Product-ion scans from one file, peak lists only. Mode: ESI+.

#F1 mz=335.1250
strong (>30%): 335.1244
medium (5-30%): 195.1211 272.8075 123.0391 247.1718 117.0905 203.9488 182.8472 187.0162
weak (<5%): 90.9761

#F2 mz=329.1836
strong (>30%): 98.9838 329.1793 90.0914 67.0551
medium (5-30%): 113.0745 72.0825 111.0150 229.1000 241.1559 139.0176

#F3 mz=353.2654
strong (>30%): 353.2644 87.0615 73.0402 113.1317 277.0920 140.0661 163.1457
medium (5-30%): 303.0052 171.0777 158.9609

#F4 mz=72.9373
strong (>30%): 45.0337 72.9365 55.9349
medium (5-30%): 43.0177 41.0379 43.2544
weak (<5%): 58.0632

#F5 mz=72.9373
strong (>30%): 72.9372 45.0340 55.9349
medium (5-30%): 55.0533 44.0133 41.0381 43.0177
weak (<5%): 45.1996 44.0489

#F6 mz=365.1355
strong (>30%): 365.1357
medium (5-30%): 121.0999 203.0543 273.9129 157.0972 262.2179 88.9802 297.9037 307.2691
weak (<5%): 163.0730

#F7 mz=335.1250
strong (>30%): 335.1215 91.0549 56.0500 303.2283
medium (5-30%): 141.9319 95.0862 207.0976 161.1305 198.9689 202.8668

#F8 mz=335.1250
strong (>30%): 335.1210
medium (5-30%): 139.0332 187.1065
weak (<5%): 255.0789 272.2280 139.0747 189.0185

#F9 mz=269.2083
strong (>30%): 73.0402 269.2046 95.0828
medium (5-30%): 97.0640 209.1182 251.7818

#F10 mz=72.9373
strong (>30%): 72.9370 55.9347
medium (5-30%): 42.0336 43.0181 46.0650
weak (<5%): 44.0498 45.0334 43.2320 54.9142 56.1958

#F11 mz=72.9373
strong (>30%): 72.9364 55.9344 45.0339
medium (5-30%): 45.0577 43.0182 41.0377
weak (<5%): 55.0402 44.5237

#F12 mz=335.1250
strong (>30%): 335.1232
medium (5-30%): 46.0659 287.1107 260.0933 221.0734 303.2323 241.0739 197.0919 191.9027 223.0419

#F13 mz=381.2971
strong (>30%): 381.2955 163.0700 100.1129 90.9766 338.3838
medium (5-30%): 261.1803 302.1813 73.0371 345.2311 159.0792

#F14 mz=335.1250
strong (>30%): 335.1269 88.9773
medium (5-30%): 287.1937 303.1424 90.9745 215.1809 137.8815 289.1883
weak (<5%): 237.0547 165.8643

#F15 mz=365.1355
strong (>30%): 365.1371
medium (5-30%): 105.0331 90.9767 333.2318 275.7943 89.0597 203.0527 229.0081 64.8880 307.2643

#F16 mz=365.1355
strong (>30%): 365.1317
medium (5-30%): 243.0948 228.9546 203.0510 262.2075 221.1079 100.1109 270.8818 249.0713 307.1132

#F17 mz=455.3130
strong (>30%): 455.3115
medium (5-30%): 130.1568 187.0386 410.7909
weak (<5%): 189.0433 300.9999 413.8347 318.9958 291.7775 409.7887

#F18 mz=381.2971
strong (>30%): 381.2973 85.0283 61.0397
medium (5-30%): 195.0939 121.0638 297.1433 152.1543 64.9776 313.1838 350.2979

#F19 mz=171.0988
strong (>30%): 112.0740 94.9733 69.0703
medium (5-30%): 93.9623 97.9338 98.9346 51.9400
weak (<5%): 112.1160

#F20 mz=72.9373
strong (>30%): 72.9368 45.0340 55.9347
medium (5-30%): 45.0519 44.0489 44.9963
weak (<5%): 57.0332 57.0578 43.0171 42.0344

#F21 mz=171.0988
strong (>30%): 93.9746 53.9481 96.9365 99.9437 52.9482 171.0978
medium (5-30%): 98.9423 97.9409 153.1122 94.9741

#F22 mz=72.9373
strong (>30%): 55.9348 45.0333 72.9365
medium (5-30%): 44.0496 43.0180 58.0665 42.0329
weak (<5%): 43.0009 41.0383 46.0639

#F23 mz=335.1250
strong (>30%): 335.1260 70.0731 100.1113 88.9767
medium (5-30%): 64.9772 120.0901 255.2260 65.0931 221.2247

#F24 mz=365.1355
strong (>30%): 365.1341
medium (5-30%): 278.0730 74.0989 262.2126 46.0650 276.8004 319.7957 69.0711 201.0783
weak (<5%): 263.7984

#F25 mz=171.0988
strong (>30%): 97.9372 156.0905
medium (5-30%): 93.9732 117.0657 94.9760 96.9349 97.9732
weak (<5%): 57.9347 156.1251

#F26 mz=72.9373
strong (>30%): 72.9369 55.9344 45.0341
medium (5-30%): 44.0488 56.0254 42.0333 57.0574 41.0377
weak (<5%): 43.0174 70.0660

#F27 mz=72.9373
strong (>30%): 45.0340 72.9370 44.0503 55.9343
medium (5-30%): 43.0176 44.9969 42.0334 41.0383
weak (<5%): 45.1438 44.7610

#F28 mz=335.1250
strong (>30%): 335.1208
medium (5-30%): 303.2283 90.9762 144.9941 89.0592 293.2804 91.0523 87.0427 258.9896 260.0372

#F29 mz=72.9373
strong (>30%): 45.0338 72.9366 44.0492 55.9347 43.0544
medium (5-30%): 41.0133 43.0175 41.0381
weak (<5%): 58.0403 44.0749

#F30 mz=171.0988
strong (>30%): 98.9359 93.9724 94.9638 42.0336
medium (5-30%): 53.9467 97.9338 69.0722 53.9569 142.9920
weak (<5%): 98.9724

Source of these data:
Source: Homo sapiens
Instrument: 6545 Q-TOF LC/MS
Study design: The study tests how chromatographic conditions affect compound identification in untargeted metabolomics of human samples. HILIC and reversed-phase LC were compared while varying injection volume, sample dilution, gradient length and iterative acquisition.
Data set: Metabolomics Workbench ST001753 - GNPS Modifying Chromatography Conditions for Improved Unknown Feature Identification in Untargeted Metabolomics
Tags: GNPS
Accession: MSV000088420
